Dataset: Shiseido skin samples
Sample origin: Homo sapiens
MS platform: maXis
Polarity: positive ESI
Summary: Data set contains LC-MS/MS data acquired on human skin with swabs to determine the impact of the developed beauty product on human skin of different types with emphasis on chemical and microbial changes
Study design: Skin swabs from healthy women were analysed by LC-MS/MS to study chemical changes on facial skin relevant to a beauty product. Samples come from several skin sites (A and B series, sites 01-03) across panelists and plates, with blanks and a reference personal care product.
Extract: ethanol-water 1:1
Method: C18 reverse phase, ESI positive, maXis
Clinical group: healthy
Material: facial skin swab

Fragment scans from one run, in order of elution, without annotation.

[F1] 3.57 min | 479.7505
strong (>30%): 476.760 314.110 450.475 477.269 433.860 205.885 315.152 261.146 159.102 352.826 402.833 443.283 137.053 171.104 226.059 309.133 177.115 103.077 305.247 424.010 259.092 468.768 452.185 235.152 228.127 303.127 179.073 246.032

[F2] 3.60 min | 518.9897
strong (>30%): 507.494 453.955 446.000 507.993 498.495
medium (5-30%): 498.994 327.155 498.540 308.175 451.987 318.932 481.092 369.865 266.049 382.110 441.979 510.506 321.934 484.785 500.478 211.952 499.271 513.596 442.981 390.088 274.975 516.504 516.324

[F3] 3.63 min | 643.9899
strong (>30%): 496.486 416.760 181.055 474.786 427.082 634.689 574.619 201.003 217.123 251.077 353.910 421.939 167.067 247.076 603.154 549.815 227.090 226.106 223.090 485.326 565.315 303.087 641.365 225.113 229.087 357.233 441.141 542.398

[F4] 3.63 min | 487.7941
strong (>30%): 133.083 103.073 177.106 241.099 329.904 454.105 447.148 485.223 310.906 371.434 434.878 147.101
medium (5-30%): 271.000 145.087 445.033 114.087 372.397 385.239 485.262 235.147 424.823 441.202 415.000 203.120 221.154 486.229 293.074 421.239

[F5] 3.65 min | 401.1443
strong (>30%): 383.149 371.141 351.122 323.125 330.127 322.395 329.904 352.121 167.066 315.078 368.875 207.081 342.882 399.234 359.865 169.033 267.130
medium (5-30%): 389.098 310.075 369.053 360.203 159.079 208.082 399.202 339.132 313.099 293.073 368.116

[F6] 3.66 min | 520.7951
strong (>30%): 507.499 498.499 507.998
medium (5-30%): 147.102 103.072 519.012 233.075 173.099 281.886 506.601 467.712 349.902 89.056 297.935 504.314 305.189 155.096 499.496 283.167 163.114 463.831 137.058 501.354 177.109 384.902 452.742 453.299 377.467

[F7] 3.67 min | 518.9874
strong (>30%): 507.500 321.939 498.490 405.837 504.249 248.107 407.741
medium (5-30%): 219.120 329.973 103.074 137.060 247.929 386.102 261.126 439.326 502.231 502.805 177.115 384.351 461.254 275.037 381.191 229.923 481.172 483.826 388.841 345.155 251.076

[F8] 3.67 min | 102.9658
strong (>30%): 84.960

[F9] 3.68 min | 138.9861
strong (>30%): 120.980 102.969
medium (5-30%): 84.959 137.051 84.976

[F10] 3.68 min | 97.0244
strong (>30%): 87.002

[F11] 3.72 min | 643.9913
strong (>30%): 235.056 465.213 468.807 386.075 448.299 551.295 264.923 137.062 537.759 397.882 570.883 167.118 261.080 326.119 619.203 628.218 508.038 183.103 447.132 459.099 431.073 339.024 244.098 257.071 428.136 407.816 434.113 536.707

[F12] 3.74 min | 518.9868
strong (>30%): 507.504 233.064 421.164 504.918 517.294 499.007 404.894 481.924 291.979 498.604 517.160 482.587 465.768 516.597 265.880 368.970 446.234 516.775 372.141 498.495 321.928 255.173 389.072 454.932 467.900 497.215 262.131 516.500

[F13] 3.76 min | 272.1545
strong (>30%): 167.084
medium (5-30%): 183.080 88.074 165.067 168.088
weak (<5%): 234.948 252.986 224.060 152.054

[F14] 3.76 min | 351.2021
strong (>30%): 349.202 272.997 316.692 225.907 221.121 291.156 251.094 322.943
medium (5-30%): 343.871 196.093 219.054 278.865 315.879 193.082 310.918 333.211 290.919 332.105 159.023 314.225 331.920 213.126 272.873 335.198 281.893 348.690 333.171 268.121

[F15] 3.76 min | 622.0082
strong (>30%): 246.921 329.950 290.932 455.997 560.383 274.935 99.990 417.839 494.847 477.975 270.894 520.572 292.930 540.012 230.914 510.865 393.964 494.007 413.988 387.146 165.055 411.251 506.314 288.839 493.714 620.330 255.105 267.937

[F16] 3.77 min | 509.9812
strong (>30%): 498.506 507.502 89.061 177.115 133.085 166.093 232.134 117.092 283.132 239.150 496.931
medium (5-30%): 474.142 135.097 481.239 349.175 331.168 289.167 321.118 505.943 201.160 258.065 471.138 363.706 315.162 107.071

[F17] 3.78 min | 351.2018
strong (>30%): 349.198
medium (5-30%): 142.121 113.096 245.147 243.866 99.043 195.082 193.165 267.031 275.169 249.144 276.913 154.098 211.135 303.149 167.065 333.205 233.094 119.081 315.197 299.947 315.384
weak (<5%): 180.073 302.878

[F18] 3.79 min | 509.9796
strong (>30%): 133.086 89.060
medium (5-30%): 433.941 498.510 199.122 243.153 232.132 499.006 152.058 445.140 167.065 459.115 499.284 326.115 496.281 503.957 370.888 139.071 472.824 177.111 192.011 507.281 478.354 282.045 131.076 507.993 243.122 280.089

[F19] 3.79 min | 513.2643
strong (>30%): 133.084 177.109 511.272
medium (5-30%): 511.615 89.058 243.150 102.067 188.103 131.070 239.150 327.200 417.838 250.801 155.103 117.089 283.174 183.104 196.090 321.949 466.886 124.077 277.101 87.064 175.093 247.930 478.820 308.004 457.986

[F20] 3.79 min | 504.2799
strong (>30%): 133.084 177.113 89.058
medium (5-30%): 199.126 175.095 97.062 283.168 415.241 173.104 155.099 175.074 166.093 349.273 178.116 297.092 188.100 391.196 399.253 478.991 131.069 321.375 420.820 451.263 289.168 389.842 464.162 124.077 117.092

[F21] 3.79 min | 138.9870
strong (>30%): 102.970 120.979 84.961
medium (5-30%): 106.983

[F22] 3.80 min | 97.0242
strong (>30%): 88.020

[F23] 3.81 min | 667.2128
strong (>30%): 497.273 340.100 167.066 207.135 610.454 394.966 470.914 324.091 362.091 151.078 353.213 167.143 191.071 445.131 439.127 445.285 156.011 316.084 477.327 542.983 367.125 238.137 464.974 626.197 251.075 291.109 304.091 614.979

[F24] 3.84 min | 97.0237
strong (>30%): 86.017

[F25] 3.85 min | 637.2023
strong (>30%): 179.071 153.024 385.111 184.080 635.317 107.074 393.780 528.982 560.919 616.854 393.206 561.257 134.114 307.206 327.098 529.166 135.002 338.849 447.798 424.134 598.555 247.102 526.306 564.364 181.078 265.144 349.837 241.066

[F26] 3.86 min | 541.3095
strong (>30%): 177.112 199.122 133.086 89.059 507.494 511.827 428.953 144.078
medium (5-30%): 430.794 518.697 401.258 400.105 395.222 486.354 501.098 105.041 151.977 233.067 435.836 488.302 198.148 221.140 360.104 235.147 349.179 283.178 357.107 129.053

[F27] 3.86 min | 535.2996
strong (>30%): 535.297 133.084 488.097 124.079 117.095 380.856 488.215 441.807 527.089 179.120 155.095 425.857
medium (5-30%): 175.093 262.920 322.857 391.103 89.059 249.092 533.381 87.044 263.004 518.319 300.106 177.113 435.226 283.174 438.253 533.334

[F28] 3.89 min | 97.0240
strong (>30%): 97.027 90.948

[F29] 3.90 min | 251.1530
strong (>30%): 234.948 82.072 216.936 168.981
medium (5-30%): 233.148 130.891

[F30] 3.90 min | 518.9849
strong (>30%): 507.517 498.487 433.155 321.927 507.991 502.514 508.992 510.579 509.991 433.941 505.317 252.073 470.329 508.524
medium (5-30%): 269.077 453.937 517.271 395.475 499.001 353.095 247.932 291.126 480.497 392.853 451.492 163.070 177.056 484.978

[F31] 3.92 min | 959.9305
strong (>30%): 557.196 899.336 626.190 511.271 818.926 861.624 419.143 386.066 503.173 407.203 560.465 878.624 454.179 491.250 345.130 331.109 443.106 233.055 343.120 698.230 762.252 794.604 699.660 868.598 233.080 433.085 588.793 688.357

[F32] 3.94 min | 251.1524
strong (>30%): 234.951
medium (5-30%): 216.940 174.048 125.098 222.939 233.153 191.943 201.065
weak (<5%): 216.818

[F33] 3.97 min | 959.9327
strong (>30%): 958.009 956.530 957.568 585.630 427.845 451.704 718.712 626.648 958.347 905.081 165.086 804.468 420.151 153.049 378.908 894.436 359.115 535.252 778.588 699.713 601.914 898.508 211.017 725.856 926.456
medium (5-30%): 349.092 488.974 957.049

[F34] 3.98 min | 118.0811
strong (>30%): 100.023

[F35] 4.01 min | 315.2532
strong (>30%): 212.200
medium (5-30%): 213.204
weak (<5%): 212.232

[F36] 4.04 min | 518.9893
strong (>30%): 507.495 233.070 395.486 508.002 461.260 327.195 466.669 437.372 456.934 159.064 371.221 285.823 259.165 517.317 516.131 516.510 364.145 381.968 492.174 501.540 283.179 185.092 311.116 453.959 329.185 503.343 516.795
medium (5-30%): 202.106

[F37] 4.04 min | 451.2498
strong (>30%): 449.250 335.179 377.200 393.222 424.521 186.082 212.107
medium (5-30%): 404.194 251.196 191.108 378.056 335.375 123.118 392.110 291.153 391.211 251.128 160.075 368.862 350.854 390.225 413.842 411.326 439.084 303.176 286.043 448.245 375.219

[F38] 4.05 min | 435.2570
strong (>30%): 433.219 329.890 426.400 425.093 235.090 377.232 377.814 241.102 418.298 433.258 93.068 331.115 302.190 244.125 245.141 303.195 109.067 137.057 337.142 273.095 339.138
medium (5-30%): 250.101 278.847 252.101 337.876 272.915 368.870 419.265

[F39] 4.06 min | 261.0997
strong (>30%): 176.902 245.175 209.050 245.065 258.140 219.092
medium (5-30%): 250.112 181.231

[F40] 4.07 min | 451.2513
strong (>30%): 449.250 309.164 330.888 186.107 114.071 205.032 393.217 335.185 431.282 107.084 274.940 297.122 309.133 251.124 255.114 346.827 254.127 376.922 253.093 310.172 109.100
medium (5-30%): 111.089 221.069 293.169 325.899 323.078 347.218 89.058

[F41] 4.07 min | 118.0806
strong (>30%): 118.084 106.537
medium (5-30%): 100.996

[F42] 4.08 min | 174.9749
strong (>30%): 156.964 151.013 153.151 158.005
medium (5-30%): 166.182 164.968

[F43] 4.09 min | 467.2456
strong (>30%): 465.247 147.105 251.131 368.211 465.306 89.059 221.117 233.115 439.034 247.085 257.066 293.151 464.867 370.389 209.155 211.096 359.848 426.083 207.099 303.375 309.194 374.121 380.216 166.096 398.850 458.150 379.875 206.068

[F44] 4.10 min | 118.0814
strong (>30%): 118.086
medium (5-30%): 118.035 118.063

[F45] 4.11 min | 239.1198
strong (>30%): 163.074
medium (5-30%): 105.031 221.917 117.087 203.909 178.977 114.098
weak (<5%): 100.019

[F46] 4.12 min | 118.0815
strong (>30%): 118.087
medium (5-30%): 118.035

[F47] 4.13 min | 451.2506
strong (>30%): 449.249 309.174
medium (5-30%): 247.192 413.902 139.034 123.042 251.124 393.106 442.771 371.102 325.152 391.218 349.220 393.295 143.082 149.053 243.073 191.104 416.848 409.075 303.925 376.396 397.855 192.111 341.179 311.044 291.154 406.991

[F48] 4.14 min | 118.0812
strong (>30%): 106.498
medium (5-30%): 99.675

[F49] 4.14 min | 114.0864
strong (>30%): 114.089
medium (5-30%): 113.957

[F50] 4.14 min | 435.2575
strong (>30%): 433.250 409.186 224.132 97.011 310.055 425.022 205.052 419.259 433.225 333.199 199.099 243.168 419.944 293.143 388.150 395.184 225.072 251.119 245.046 380.856 377.189 301.124 283.090 291.189 348.173
medium (5-30%): 433.040 267.113 267.855

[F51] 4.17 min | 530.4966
strong (>30%): 520.775 329.155 510.431 239.042 462.949 292.832 522.248 355.033 426.833 376.975 157.080 308.199 354.405 446.267 347.178 388.346 163.029 519.006 290.076 335.024 343.792 158.116 420.236 451.227 173.099 299.148 441.224 516.491
